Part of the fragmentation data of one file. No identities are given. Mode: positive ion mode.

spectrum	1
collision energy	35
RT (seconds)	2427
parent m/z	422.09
m/z | Intensity
---: | ---:
349.40 | 34.0
365.55 | 37.9
376.95 | 38.1
377.92 | 89.5
379.15 | 88.8
381.13 | 57.3
393.79 | 36.9
396.86 | 48.5
403.34 | 62.5
404.16 | 74.1
405.09 | 59.5
412.21 | 96.6
413.04 | 100.0
422.13 | 36.7
END

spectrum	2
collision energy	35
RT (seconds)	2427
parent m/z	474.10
m/z | Intensity
---: | ---:
175.10 | 3.2
310.13 | 5.3
327.31 | 12.2
328.33 | 1.9
345.18 | 100.0
346.29 | 13.2
429.94 | 1.4
430.88 | 1.5
455.36 | 8.5
456.42 | 6.9
457.51 | 2.4
464.55 | 3.6
465.56 | 1.3
474.10 | 1.4
END

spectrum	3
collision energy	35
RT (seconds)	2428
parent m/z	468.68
m/z | Intensity
---: | ---:
240.12 | 14.9
353.02 | 30.5
376.04 | 9.3
407.68 | 12.4
409.94 | 9.3
423.49 | 10.5
450.37 | 36.0
451.33 | 16.4
453.59 | 9.7
456.49 | 100.0
457.30 | 13.3
459.25 | 30.4
459.91 | 11.7
460.73 | 13.0
END

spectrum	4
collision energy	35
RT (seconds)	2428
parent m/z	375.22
m/z | Intensity
---: | ---:
247.90 | 47.8
304.19 | 41.2
330.81 | 92.7
331.95 | 37.4
335.66 | 35.5
346.92 | 60.3
348.66 | 67.0
349.89 | 53.9
356.85 | 82.2
358.04 | 38.6
364.41 | 37.2
365.57 | 100.0
366.72 | 51.5
375.07 | 83.5
END

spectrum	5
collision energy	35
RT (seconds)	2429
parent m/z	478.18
m/z | Intensity
---: | ---:
288.16 | 100.0
413.28 | 5.3
421.40 | 7.4
433.87 | 6.6
434.90 | 5.3
436.13 | 5.1
457.37 | 6.9
460.10 | 15.8
461.17 | 6.2
463.25 | 5.5
466.09 | 6.3
468.24 | 17.9
469.10 | 17.4
470.02 | 7.8
END

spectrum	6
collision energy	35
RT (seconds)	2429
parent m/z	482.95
m/z | Intensity
---: | ---:
237.20 | 12.8
294.84 | 17.5
408.73 | 8.6
409.62 | 5.8
438.89 | 6.2
464.54 | 18.4
465.46 | 12.9
466.40 | 21.2
467.34 | 6.1
470.61 | 100.0
471.25 | 68.8
473.35 | 8.0
476.37 | 18.0
482.95 | 6.0
END

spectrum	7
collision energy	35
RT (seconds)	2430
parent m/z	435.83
m/z | Intensity
---: | ---:
170.86 | 2.5
199.13 | 7.6
272.31 | 2.7
300.18 | 7.2
353.24 | 4.2
371.15 | 2.8
390.77 | 2.4
417.35 | 2.1
418.22 | 5.1
420.45 | 1.9
421.76 | 1.8
427.00 | 100.0
428.01 | 3.1
436.05 | 3.2
END

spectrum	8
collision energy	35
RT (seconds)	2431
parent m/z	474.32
m/z | Intensity
---: | ---:
175.01 | 4.7
310.04 | 5.0
327.30 | 14.0
328.32 | 4.6
345.29 | 100.0
346.32 | 35.9
430.00 | 3.7
430.93 | 3.6
448.95 | 3.2
455.42 | 8.5
456.46 | 15.9
457.42 | 3.9
464.12 | 3.1
465.24 | 9.6
END

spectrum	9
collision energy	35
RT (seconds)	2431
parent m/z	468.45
m/z | Intensity
---: | ---:
377.75 | 36.7
396.72 | 29.1
404.21 | 32.7
408.86 | 37.1
410.27 | 27.2
411.44 | 36.2
423.97 | 38.9
424.82 | 34.0
450.20 | 100.0
451.14 | 43.6
456.24 | 50.4
458.68 | 80.4
459.38 | 84.8
460.01 | 55.1
END

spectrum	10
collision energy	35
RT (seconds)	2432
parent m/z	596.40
m/z | Intensity
---: | ---:
509.43 | 45.2
511.14 | 34.7
534.98 | 51.8
537.07 | 35.7
538.94 | 45.6
552.56 | 78.7
576.17 | 37.9
578.07 | 91.9
579.05 | 42.4
582.67 | 55.6
583.85 | 100.0
584.63 | 39.2
586.64 | 75.6
587.45 | 70.2
END

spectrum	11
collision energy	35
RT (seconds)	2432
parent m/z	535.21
m/z | Intensity
---: | ---:
364.05 | 5.3
468.63 | 6.9
477.04 | 100.0
477.98 | 8.5
490.79 | 5.8
516.45 | 10.9
517.17 | 8.3
518.77 | 5.4
519.69 | 7.3
522.79 | 8.9
523.66 | 7.2
524.78 | 5.7
525.68 | 28.2
526.63 | 11.1
END

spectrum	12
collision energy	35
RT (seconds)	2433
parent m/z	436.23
m/z | Intensity
---: | ---:
198.97 | 6.3
272.16 | 4.4
300.28 | 5.6
355.57 | 2.6
374.84 | 2.7
392.12 | 6.0
393.08 | 3.8
418.05 | 7.0
422.33 | 2.6
424.02 | 3.7
424.95 | 3.0
427.14 | 100.0
427.94 | 5.2
435.92 | 3.0
END

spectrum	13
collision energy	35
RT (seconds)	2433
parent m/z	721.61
m/z | Intensity
---: | ---:
505.22 | 2.1
527.29 | 9.1
583.87 | 3.0
588.56 | 2.5
593.01 | 11.0
639.30 | 2.4
648.34 | 1.9
659.65 | 2.0
675.54 | 1.7
676.75 | 1.9
703.47 | 100.0
706.45 | 1.5
711.86 | 11.4
712.56 | 43.0
END

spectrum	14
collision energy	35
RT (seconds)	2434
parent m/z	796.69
m/z | Intensity
---: | ---:
684.60 | 14.0
721.72 | 16.5
723.81 | 14.9
728.66 | 21.7
732.26 | 17.4
732.88 | 15.9
752.18 | 14.2
753.93 | 21.4
778.29 | 100.0
779.13 | 37.4
779.82 | 38.7
780.93 | 33.8
784.24 | 49.5
787.47 | 56.3
END

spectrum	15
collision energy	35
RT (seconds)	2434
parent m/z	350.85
m/z | Intensity
---: | ---:
223.79 | 26.6
293.04 | 28.4
306.95 | 70.4
307.77 | 42.6
309.57 | 30.4
313.37 | 33.3
315.74 | 27.7
324.62 | 45.0
332.07 | 40.9
333.20 | 78.1
340.85 | 27.7
341.99 | 39.1
342.74 | 27.2
350.78 | 100.0
END

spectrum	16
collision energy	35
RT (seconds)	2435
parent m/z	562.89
m/z | Intensity
---: | ---:
489.78 | 4.9
491.92 | 4.7
505.03 | 5.2
518.94 | 5.6
544.32 | 13.9
545.15 | 13.5
546.39 | 5.2
547.13 | 4.3
550.71 | 9.0
551.82 | 4.7
553.72 | 100.0
554.70 | 5.4
557.41 | 4.2
562.79 | 4.3
END

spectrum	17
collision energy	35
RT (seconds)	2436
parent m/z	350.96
m/z | Intensity
---: | ---:
223.84 | 48.9
262.99 | 29.7
293.13 | 29.0
294.57 | 26.4
306.86 | 100.0
307.81 | 29.5
324.77 | 84.2
332.81 | 33.1
333.64 | 25.2
335.78 | 25.8
336.80 | 42.1
340.68 | 39.9
341.77 | 63.7
342.67 | 28.6
END

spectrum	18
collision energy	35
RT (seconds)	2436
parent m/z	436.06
m/z | Intensity
---: | ---:
198.88 | 6.7
272.04 | 4.8
300.15 | 5.1
345.95 | 2.4
361.94 | 2.7
368.12 | 2.6
391.67 | 5.2
392.67 | 2.5
409.60 | 2.9
417.16 | 2.5
418.06 | 4.8
426.88 | 100.0
428.18 | 3.4
435.73 | 5.9
END

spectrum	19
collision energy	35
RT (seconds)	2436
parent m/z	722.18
m/z | Intensity
---: | ---:
505.55 | 2.9
527.33 | 7.0
528.00 | 2.9
584.20 | 2.4
588.50 | 2.7
593.12 | 10.9
639.59 | 1.8
640.26 | 2.0
659.77 | 2.4
676.18 | 1.8
703.69 | 100.0
704.52 | 5.1
706.58 | 2.1
712.59 | 80.7
END

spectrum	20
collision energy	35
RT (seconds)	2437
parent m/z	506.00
m/z | Intensity
---: | ---:
432.02 | 56.2
440.26 | 46.1
461.94 | 53.1
462.83 | 40.8
479.77 | 40.2
487.89 | 65.8
489.61 | 52.6
490.82 | 42.8
493.53 | 82.9
494.47 | 58.7
495.98 | 64.6
496.75 | 100.0
497.60 | 79.2
505.72 | 36.9
END

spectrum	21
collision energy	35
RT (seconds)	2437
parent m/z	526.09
m/z | Intensity
---: | ---:
466.94 | 38.1
467.78 | 39.6
481.98 | 50.7
482.91 | 49.4
483.91 | 43.6
507.33 | 91.8
508.26 | 100.0
510.14 | 68.8
511.01 | 39.2
513.86 | 50.0
514.77 | 55.0
515.77 | 63.1
516.48 | 85.5
517.42 | 95.4
END

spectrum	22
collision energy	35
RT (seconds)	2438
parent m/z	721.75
m/z | Intensity
---: | ---:
473.47 | 1.6
505.32 | 2.9
527.33 | 9.5
583.80 | 2.7
588.43 | 2.9
592.89 | 10.7
639.36 | 1.7
657.24 | 1.8
659.41 | 2.1
676.65 | 2.0
703.51 | 100.0
706.51 | 1.7
712.31 | 58.9
712.99 | 1.9
END

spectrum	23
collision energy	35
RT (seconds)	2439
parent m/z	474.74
m/z | Intensity
---: | ---:
311.28 | 8.7
328.30 | 15.3
345.26 | 49.0
346.23 | 100.0
347.20 | 13.6
430.91 | 10.6
456.43 | 24.6
457.34 | 36.9
461.12 | 8.7
462.37 | 15.3
464.60 | 9.6
465.42 | 36.7
466.38 | 10.8
474.99 | 14.8
END

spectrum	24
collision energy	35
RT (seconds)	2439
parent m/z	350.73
m/z | Intensity
---: | ---:
278.89 | 30.2
293.10 | 29.9
295.26 | 29.4
298.29 | 31.3
307.05 | 73.4
308.16 | 33.0
322.81 | 52.9
324.73 | 72.7
332.31 | 38.6
333.05 | 54.6
336.52 | 27.5
340.93 | 31.3
341.90 | 100.0
350.82 | 74.5
END

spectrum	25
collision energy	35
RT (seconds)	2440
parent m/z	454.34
m/z | Intensity
---: | ---:
381.19 | 36.0
397.18 | 40.7
410.16 | 100.0
411.90 | 36.0
427.89 | 40.3
435.63 | 85.4
436.40 | 47.0
437.27 | 54.8
439.38 | 41.6
442.89 | 49.1
444.79 | 96.1
445.57 | 70.4
447.95 | 43.7
454.47 | 62.6
END

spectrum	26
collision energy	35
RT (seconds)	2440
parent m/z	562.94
m/z | Intensity
---: | ---:
470.61 | 2.6
490.42 | 3.2
493.73 | 3.7
498.26 | 3.5
504.90 | 2.8
518.78 | 4.4
519.62 | 3.1
544.70 | 15.2
545.53 | 6.9
546.38 | 2.6
550.75 | 4.6
553.79 | 100.0
555.15 | 2.8
562.96 | 2.8
END

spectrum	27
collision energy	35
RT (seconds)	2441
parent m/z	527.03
m/z | Intensity
---: | ---:
453.95 | 35.4
466.48 | 37.8
482.80 | 40.5
484.02 | 64.9
485.95 | 48.7
508.44 | 44.2
509.40 | 66.3
510.48 | 42.7
512.12 | 34.6
514.67 | 70.1
516.69 | 36.1
517.49 | 100.0
518.33 | 49.3
526.79 | 85.8
END

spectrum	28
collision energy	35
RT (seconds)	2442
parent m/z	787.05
m/z | Intensity
---: | ---:
399.44 | 17.6
443.34 | 27.6
444.32 | 19.0
499.12 | 23.5
714.17 | 25.6
720.02 | 17.7
725.94 | 17.8
742.60 | 25.0
768.43 | 65.9
769.49 | 100.0
770.28 | 18.5
772.31 | 25.2
777.36 | 31.6
778.23 | 29.3
END

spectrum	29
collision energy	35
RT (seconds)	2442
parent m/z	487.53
m/z | Intensity
---: | ---:
373.30 | 35.5
413.63 | 38.9
425.93 | 41.3
442.70 | 50.1
443.90 | 59.8
468.46 | 34.8
469.50 | 89.7
470.29 | 44.3
472.79 | 42.0
475.36 | 67.6
477.68 | 100.0
478.50 | 78.5
480.83 | 38.8
487.77 | 58.9
END

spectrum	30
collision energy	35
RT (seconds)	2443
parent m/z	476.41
m/z | Intensity
---: | ---:
294.76 | 10.0
402.54 | 10.8
411.21 | 14.8
418.89 | 14.7
457.28 | 10.0
458.16 | 12.1
459.15 | 8.8
460.02 | 13.4
464.30 | 100.0
465.71 | 32.4
466.98 | 13.5
467.86 | 16.1
468.67 | 15.6
470.15 | 25.8
END

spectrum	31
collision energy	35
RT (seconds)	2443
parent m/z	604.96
m/z | Intensity
---: | ---:
490.60 | 9.0
524.24 | 7.7
532.38 | 9.5
542.49 | 7.6
543.68 | 7.3
546.89 | 6.8
561.24 | 7.6
586.69 | 21.4
587.43 | 13.6
592.40 | 19.8
593.30 | 8.8
595.37 | 100.0
596.08 | 38.3
605.06 | 12.9
END

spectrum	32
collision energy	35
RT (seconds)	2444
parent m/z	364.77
m/z | Intensity
---: | ---:
249.83 | 28.6
291.98 | 38.9
301.13 | 31.8
305.03 | 52.2
306.04 | 39.4
307.02 | 33.7
319.87 | 61.8
320.88 | 100.0
346.17 | 92.2
347.04 | 66.5
349.89 | 53.3
355.08 | 32.1
355.94 | 89.4
364.81 | 66.1
END

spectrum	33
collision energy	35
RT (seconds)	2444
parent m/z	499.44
m/z | Intensity
---: | ---:
434.89 | 20.0
455.04 | 18.4
455.93 | 19.7
459.26 | 18.8
478.88 | 15.1
481.27 | 32.5
483.23 | 57.3
484.29 | 33.0
487.08 | 100.0
487.78 | 32.7
488.99 | 28.3
489.88 | 32.0
490.52 | 28.8
492.87 | 20.5
END

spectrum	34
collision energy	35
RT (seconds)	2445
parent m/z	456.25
m/z | Intensity
---: | ---:
382.99 | 39.3
384.45 | 46.8
395.92 | 40.7
399.98 | 58.1
411.73 | 97.9
412.81 | 58.1
415.85 | 38.7
429.73 | 70.2
437.66 | 77.7
438.71 | 100.0
439.64 | 61.3
446.82 | 78.5
447.72 | 62.4
456.41 | 63.8
END

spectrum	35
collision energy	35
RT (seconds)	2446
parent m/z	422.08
m/z | Intensity
---: | ---:
352.60 | 27.0
377.25 | 25.6
379.07 | 43.3
380.46 | 27.2
382.49 | 20.3
395.71 | 24.0
396.72 | 45.1
403.03 | 40.0
404.10 | 46.9
405.02 | 36.7
412.74 | 100.0
413.57 | 21.6
415.85 | 29.1
421.94 | 49.0
END

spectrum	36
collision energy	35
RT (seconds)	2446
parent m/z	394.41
m/z | Intensity
---: | ---:
321.80 | 48.8
349.22 | 44.2
350.02 | 61.7
350.98 | 100.0
367.12 | 45.0
367.78 | 38.0
368.86 | 83.1
376.19 | 52.1
377.17 | 65.6
380.03 | 52.0
384.90 | 71.6
385.73 | 51.6
386.72 | 41.4
394.10 | 79.7
END

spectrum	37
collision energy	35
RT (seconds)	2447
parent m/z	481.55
m/z | Intensity
---: | ---:
237.18 | 4.7
240.15 | 7.2
325.22 | 7.8
352.14 | 3.5
353.09 | 11.9
422.26 | 3.5
437.97 | 5.1
460.98 | 4.1
463.00 | 3.9
465.46 | 100.0
466.84 | 4.4
469.47 | 86.8
471.66 | 5.1
472.46 | 6.2
END

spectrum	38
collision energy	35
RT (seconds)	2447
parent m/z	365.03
m/z | Intensity
---: | ---:
213.06 | 20.7
270.75 | 15.6
294.30 | 15.6
320.82 | 36.5
321.91 | 34.9
322.95 | 17.3
338.87 | 20.3
346.26 | 19.3
346.98 | 31.3
351.19 | 16.5
352.74 | 25.9
355.52 | 100.0
356.44 | 26.0
364.90 | 18.9
END

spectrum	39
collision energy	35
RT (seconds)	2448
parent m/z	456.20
m/z | Intensity
---: | ---:
327.28 | 41.2
378.84 | 27.5
390.79 | 25.0
398.96 | 36.4
410.95 | 32.8
411.85 | 39.1
412.98 | 39.6
429.21 | 28.3
437.16 | 44.1
437.98 | 89.3
439.18 | 38.2
446.23 | 41.4
447.23 | 100.0
448.15 | 47.0
END

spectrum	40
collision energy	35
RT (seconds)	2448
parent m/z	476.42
m/z | Intensity
---: | ---:
419.55 | 41.6
433.05 | 44.4
457.29 | 67.7
458.19 | 61.8
459.16 | 56.3
460.36 | 50.3
463.63 | 65.4
464.48 | 86.9
465.64 | 98.7
466.68 | 60.0
467.64 | 100.0
468.56 | 39.8
469.75 | 77.0
470.47 | 41.0
END

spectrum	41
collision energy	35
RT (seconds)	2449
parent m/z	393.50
m/z | Intensity
---: | ---:
302.89 | 100.0
320.57 | 73.0
321.94 | 28.7
349.06 | 65.2
349.81 | 34.5
350.90 | 23.4
365.88 | 38.9
366.88 | 39.1
374.17 | 27.1
374.92 | 48.0
376.06 | 54.5
380.45 | 32.9
383.91 | 52.0
384.89 | 63.0
END

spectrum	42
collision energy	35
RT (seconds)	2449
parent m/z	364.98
m/z | Intensity
---: | ---:
213.12 | 41.7
276.94 | 22.4
288.27 | 24.0
302.14 | 27.0
304.94 | 32.8
320.16 | 22.9
320.91 | 74.2
321.85 | 41.7
336.77 | 31.0
346.37 | 96.8
347.35 | 86.4
355.26 | 58.4
355.88 | 100.0
365.08 | 45.6
END

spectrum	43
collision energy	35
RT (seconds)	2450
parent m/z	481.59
m/z | Intensity
---: | ---:
240.03 | 5.0
294.78 | 5.1
325.07 | 4.9
353.18 | 12.0
440.12 | 4.6
463.16 | 4.9
463.77 | 4.5
465.53 | 97.6
466.34 | 6.8
469.57 | 100.0
470.72 | 5.1
472.13 | 5.0
475.15 | 4.0
481.57 | 4.7
END

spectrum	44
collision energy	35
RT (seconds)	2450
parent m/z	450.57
m/z | Intensity
---: | ---:
199.12 | 9.9
300.24 | 8.1
318.42 | 8.9
322.00 | 9.4
323.02 | 13.8
381.25 | 8.3
390.55 | 8.6
405.93 | 9.2
432.10 | 11.5
438.16 | 8.5
439.19 | 9.8
440.90 | 100.0
441.50 | 71.3
443.94 | 8.9
END

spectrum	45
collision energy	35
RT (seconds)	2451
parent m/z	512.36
m/z | Intensity
---: | ---:
450.76 | 11.8
453.42 | 19.5
454.45 | 12.7
467.55 | 30.5
468.88 | 18.3
471.67 | 14.3
472.73 | 11.8
494.18 | 30.9
496.09 | 25.6
499.94 | 100.0
502.80 | 38.7
503.73 | 29.7
506.04 | 14.1
512.72 | 13.6
END

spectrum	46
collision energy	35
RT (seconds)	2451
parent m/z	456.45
m/z | Intensity
---: | ---:
269.30 | 23.5
328.17 | 25.1
329.10 | 18.8
412.07 | 28.1
413.04 | 19.8
430.95 | 23.3
438.28 | 35.7
439.30 | 71.4
444.87 | 27.8
446.07 | 23.4
446.99 | 100.0
447.80 | 36.3
452.77 | 25.0
456.69 | 31.5
END

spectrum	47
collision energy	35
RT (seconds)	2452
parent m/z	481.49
m/z | Intensity
---: | ---:
240.01 | 6.1
325.09 | 3.7
352.21 | 3.4
353.21 | 5.2
417.71 | 4.7
440.17 | 4.4
462.77 | 3.6
463.39 | 4.1
465.44 | 100.0
466.30 | 3.6
469.47 | 90.4
472.74 | 4.3
475.56 | 3.2
481.85 | 3.3
END

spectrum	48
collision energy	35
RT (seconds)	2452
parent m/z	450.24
m/z | Intensity
---: | ---:
199.14 | 7.8
264.87 | 4.4
321.90 | 7.0
323.11 | 10.1
381.19 | 6.4
405.27 | 4.3
405.96 | 5.7
407.01 | 5.1
431.97 | 9.5
432.92 | 4.3
435.21 | 4.8
437.70 | 4.6
438.54 | 6.1
441.07 | 100.0
END

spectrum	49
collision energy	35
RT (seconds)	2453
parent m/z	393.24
m/z | Intensity
---: | ---:
302.85 | 79.5
320.13 | 37.0
321.99 | 32.3
348.98 | 59.8
350.15 | 99.6
366.15 | 39.5
369.93 | 43.3
374.96 | 100.0
378.13 | 75.3
380.97 | 75.6
382.37 | 33.0
383.73 | 65.6
384.54 | 31.3
387.28 | 47.8
END

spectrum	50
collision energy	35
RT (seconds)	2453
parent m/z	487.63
m/z | Intensity
---: | ---:
243.07 | 53.0
402.29 | 25.6
425.09 | 26.9
428.02 | 19.0
442.99 | 36.7
443.97 | 28.9
445.07 | 25.9
469.58 | 22.8
472.73 | 22.7
475.06 | 32.0
476.20 | 29.1
478.32 | 100.0
479.29 | 27.1
487.94 | 23.6
END

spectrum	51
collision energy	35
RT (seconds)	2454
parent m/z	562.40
m/z | Intensity
---: | ---:
489.04 | 17.5
492.90 | 13.5
498.01 | 16.5
499.22 | 15.8
503.35 | 18.8
505.13 | 14.1
517.56 | 19.6
518.55 | 21.5
519.47 | 14.8
544.15 | 43.9
545.03 | 21.1
549.84 | 16.2
552.75 | 93.5
553.66 | 100.0
END

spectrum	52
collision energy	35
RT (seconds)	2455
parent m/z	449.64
m/z | Intensity
---: | ---:
199.18 | 7.5
321.97 | 6.5
328.98 | 6.1
359.89 | 6.5
376.97 | 5.8
381.27 | 6.2
385.19 | 6.0
388.86 | 6.2
405.75 | 7.2
431.08 | 8.8
431.77 | 8.1
439.65 | 12.2
440.90 | 100.0
449.75 | 7.0
END

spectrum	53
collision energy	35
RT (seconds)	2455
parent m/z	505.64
m/z | Intensity
---: | ---:
440.46 | 52.2
447.94 | 36.2
449.24 | 39.3
460.47 | 37.4
461.19 | 36.1
461.91 | 47.6
465.71 | 38.0
479.67 | 40.3
487.17 | 100.0
488.05 | 47.3
493.07 | 58.7
495.82 | 96.0
496.59 | 78.3
505.85 | 36.1
END

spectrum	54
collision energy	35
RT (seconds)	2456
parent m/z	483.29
m/z | Intensity
---: | ---:
237.24 | 12.6
424.36 | 12.6
439.04 | 22.1
440.20 | 24.1
456.65 | 14.4
465.20 | 51.4
466.53 | 29.2
467.73 | 13.7
471.11 | 100.0
471.77 | 51.1
473.41 | 27.7
474.17 | 36.0
477.75 | 13.4
483.11 | 14.3
END

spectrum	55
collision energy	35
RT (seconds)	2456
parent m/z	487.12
m/z | Intensity
---: | ---:
243.03 | 40.4
412.72 | 30.4
442.77 | 51.7
468.33 | 30.9
469.42 | 67.6
470.28 | 25.1
471.24 | 34.8
472.45 | 28.1
473.44 | 28.4
474.79 | 100.0
475.62 | 37.2
477.54 | 84.4
478.37 | 65.6
486.73 | 38.7
END

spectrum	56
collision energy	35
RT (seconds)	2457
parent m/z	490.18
m/z | Intensity
---: | ---:
340.23 | 54.6
349.31 | 96.4
349.94 | 22.2
385.07 | 34.2
415.87 | 23.0
445.91 | 48.8
471.55 | 77.6
472.43 | 43.8
473.37 | 37.0
474.60 | 40.7
477.48 | 100.0
478.22 | 83.2
480.81 | 88.9
483.55 | 70.3
END

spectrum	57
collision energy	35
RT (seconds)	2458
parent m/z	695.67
m/z | Intensity
---: | ---:
353.20 | 3.1
473.48 | 8.3
474.51 | 2.0
537.35 | 2.1
555.31 | 4.4
566.49 | 3.4
588.54 | 10.3
589.50 | 2.3
621.93 | 3.1
630.70 | 3.4
677.39 | 8.1
678.18 | 2.6
686.03 | 100.0
686.65 | 50.4
END

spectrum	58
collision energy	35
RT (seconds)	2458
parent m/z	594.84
m/z | Intensity
---: | ---:
395.88 | 3.8
461.20 | 14.3
462.31 | 27.8
467.77 | 4.5
476.88 | 61.7
509.08 | 5.0
516.07 | 11.2
534.37 | 100.0
537.94 | 15.3
553.78 | 89.6
576.26 | 9.0
582.84 | 5.3
585.42 | 4.2
592.20 | 13.2
END

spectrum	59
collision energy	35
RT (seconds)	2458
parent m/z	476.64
m/z | Intensity
---: | ---:
329.36 | 14.6
363.86 | 13.9
411.37 | 27.2
419.55 | 12.9
457.53 | 29.5
458.42 | 30.9
459.51 | 20.9
460.38 | 14.4
462.78 | 23.8
464.37 | 100.0
467.27 | 26.3
467.98 | 72.5
469.05 | 13.1
470.28 | 29.1
END

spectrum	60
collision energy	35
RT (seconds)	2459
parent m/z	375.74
m/z | Intensity
---: | ---:
249.01 | 36.3
317.46 | 55.0
330.93 | 100.0
331.77 | 87.8
332.80 | 38.5
348.89 | 45.1
349.70 | 46.7
357.16 | 56.4
358.00 | 51.9
363.30 | 67.8
365.51 | 33.2
366.56 | 63.9
367.75 | 52.3
375.92 | 66.6
END
